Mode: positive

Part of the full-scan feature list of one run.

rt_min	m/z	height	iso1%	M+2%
0.19	297.086	2.3e1	-	-
0.32	141.957	7.8e1	-	-
0.34	182.962	2.8e1	-	-
0.37	186.981	7.5e1	-	-
0.39	128.951	2.3e1	-	-
0.49	154.971	3.0e1	-	-
0.54	281.053	2.5e1	-	-
0.56	114.961	3.4e1	-	-
0.56	154.968	2.7e1	-	-
0.61	186.971	8.6e1	-	-
0.61	139.989	5.1e1	-	-
0.65	147.951	2.2e1	-	-
0.73	255.946	7.7e1	-	-
0.73	312.920	5.6e1	-	-
0.73	589.308	4.2e1	-	-
0.73	849.726	3.8e1	-	-
0.73	229.894	3.2e1	-	-
0.75	458.852	1.1e3	-	-
0.75	588.810	6.1e2	29	31
0.75	125.985	4.9e2	-	-
0.75	328.896	3.4e2	23	22
0.75	572.835	3.1e2	40	-
0.75	442.877	3.1e2	36	-
0.75	111.011	1.9e2	-	-
0.75	596.796	1.4e2	-	-
0.75	720.762	8.2e1	-	-
0.75	130.966	6.4e1	-	-
0.75	532.821	6.1e1	-	-
0.75	114.988	5.1e1	-	-
0.75	791.739	5.0e1	-	-
0.75	783.745	4.7e1	-	-
0.75	768.749	4.5e1	-	-
0.75	590.305	3.9e1	-	-
0.75	713.767	3.7e1	-	-
0.77	474.830	1.2e3	-	-
0.77	344.872	8.2e2	-	-
0.77	198.936	8.0e2	24	-
0.77	110.005	5.8e2	-	-
0.77	604.788	4.1e2	-	-
0.77	112.007	1.5e2	-	-
